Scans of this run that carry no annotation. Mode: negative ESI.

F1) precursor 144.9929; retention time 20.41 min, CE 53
80.9963 100, 78.9660 33, 98.9730 31, 139.5473 18, 134.3636 17, 139.4287 16, 66.7367 15, 86.7126 15, 89.8339 15, 54.5999 15, 68.5472 14, 63.8201 14, 52.8399 13, 58.6882 13

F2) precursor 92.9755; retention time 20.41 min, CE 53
84.8579 100, 64.6722 98, 65.9986 93, 56.7878 92, 59.7712 88, 51.8909 79

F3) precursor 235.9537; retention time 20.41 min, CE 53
61.9883 100

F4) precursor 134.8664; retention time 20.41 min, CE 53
134.8669 100, 89.0251 8, 72.0076 4, 113.1242 4, 75.9362 3

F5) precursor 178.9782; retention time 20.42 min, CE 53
84.9913 100, 79.8235 6, 58.5426 6

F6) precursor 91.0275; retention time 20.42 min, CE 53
51.1931 100, 75.0139 95, 61.4982 95, 64.5057 92, 57.0868 78

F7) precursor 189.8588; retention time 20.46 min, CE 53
61.9883 100, 143.8664 63, 161.8769 42, 189.8591 8

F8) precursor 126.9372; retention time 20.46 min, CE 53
82.9466 100, 91.9904 6, 122.9273 4

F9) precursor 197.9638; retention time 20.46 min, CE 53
61.9883 100, 68.9958 31, 103.9777 7, 91.9915 7, 112.9874 5

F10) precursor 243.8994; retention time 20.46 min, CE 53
61.9883 100, 103.9214 9, 185.1722 5, 87.0344 5

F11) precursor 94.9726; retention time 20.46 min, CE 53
89.7837 100, 76.4861 99, 67.0306 89, 74.4073 84, 65.6909 82, 61.4037 73, 50.7094 68

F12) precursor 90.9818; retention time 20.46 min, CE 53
84.9403 100, 80.2374 96, 82.6319 93

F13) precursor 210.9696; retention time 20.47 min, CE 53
68.9959 100, 112.9870 18, 91.9900 17, 105.9884 9, 70.9733 8

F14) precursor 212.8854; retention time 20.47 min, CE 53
120.9002 100, 61.9883 91, 91.9908 28, 68.9959 26, 184.9040 21, 149.1878 14

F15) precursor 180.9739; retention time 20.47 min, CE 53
92.9209 100, 83.0257 86, 91.9937 41, 112.9874 39, 91.9888 39, 61.9885 37, 68.9958 35, 123.0940 35

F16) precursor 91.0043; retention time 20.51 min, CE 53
76.1529 100, 68.0283 96, 89.4626 92, 60.8393 88, 56.7584 87

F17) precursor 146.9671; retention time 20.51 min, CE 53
61.9884 100

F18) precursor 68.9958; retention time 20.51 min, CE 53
51.0873 100, 60.6277 95, 64.0339 93, 55.1257 89

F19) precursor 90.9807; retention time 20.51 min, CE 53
76.6885 100, 58.1850 100, 71.9056 97, 74.0408 90, 81.2944 89, 56.8052 81, 56.7471 80, 53.3692 79, 69.8235 76, 55.8139 72

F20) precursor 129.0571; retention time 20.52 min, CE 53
84.9437 100, 91.9918 15, 61.9884 9, 93.9103 8, 74.9940 8

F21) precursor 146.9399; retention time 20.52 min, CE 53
61.9884 100

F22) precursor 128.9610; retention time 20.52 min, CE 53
84.9437 100, 91.9920 10, 120.7250 8, 75.4958 6, 79.5352 5

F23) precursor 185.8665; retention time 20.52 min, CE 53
61.9883 100, 139.8746 45, 153.8339 21, 185.8653 16

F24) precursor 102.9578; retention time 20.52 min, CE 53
59.0138 100, 91.9936 54, 73.0703 26

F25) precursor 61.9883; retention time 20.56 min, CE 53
61.9884 100

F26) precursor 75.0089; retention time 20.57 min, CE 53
75.0091 100, 71.4785 5

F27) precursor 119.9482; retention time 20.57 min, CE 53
61.9884 100, 91.9918 7, 103.9179 6, 80.4813 5, 100.7111 5, 57.7721 5

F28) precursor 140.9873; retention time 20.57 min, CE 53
91.9931 100, 112.7657 50, 71.7194 49, 107.0446 49, 130.6159 45, 56.1101 44, 88.2701 42, 137.7079 42, 78.3709 40, 53.5549 40, 53.2153 38, 54.5002 34

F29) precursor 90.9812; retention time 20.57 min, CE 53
77.8395 100, 73.2212 100

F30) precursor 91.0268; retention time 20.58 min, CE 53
61.7096 100, 56.2327 97

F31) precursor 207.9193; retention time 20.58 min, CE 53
61.9884 100, 91.9926 16, 86.6888 13, 161.4766 11, 71.3610 10, 120.3829 10, 57.9301 10, 61.7073 10, 55.1426 9, 84.7238 9, 56.3404 9, 52.2627 8, 71.2651 8

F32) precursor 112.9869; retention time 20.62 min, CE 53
68.9958 100

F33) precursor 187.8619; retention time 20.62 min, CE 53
61.9884 100, 141.8694 61, 159.8799 38, 187.8621 5

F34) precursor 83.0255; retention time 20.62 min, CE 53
83.0256 100, 67.8438 7, 80.1642 7, 68.3992 6, 78.5068 6, 60.2556 6, 80.3010 5

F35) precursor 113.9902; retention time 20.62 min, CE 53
69.9992 100, 68.9958 94, 91.9907 19, 72.0350 18

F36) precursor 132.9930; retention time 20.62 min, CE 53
68.9957 100, 91.9907 30, 112.9877 17, 128.9303 14

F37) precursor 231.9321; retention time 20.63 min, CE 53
61.9884 100, 99.9266 16, 216.6828 8, 89.1701 7, 71.4187 7, 79.1958 7, 55.7515 6, 65.3128 5, 50.8007 5

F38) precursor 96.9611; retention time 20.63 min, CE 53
96.9612 100, 78.9595 45, 79.9578 38, 91.9896 7

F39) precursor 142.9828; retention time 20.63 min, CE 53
91.9916 100, 75.0092 68, 78.9595 57, 140.9812 48, 79.0415 47

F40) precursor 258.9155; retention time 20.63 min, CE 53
91.9912 100, 146.9395 59, 68.9959 46, 179.6855 46, 175.3490 44, 81.4324 41, 217.5368 40, 61.8724 40, 60.2946 37, 54.1885 34

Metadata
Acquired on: Thermo Q Exactive Orbitrap
Run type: blank
Data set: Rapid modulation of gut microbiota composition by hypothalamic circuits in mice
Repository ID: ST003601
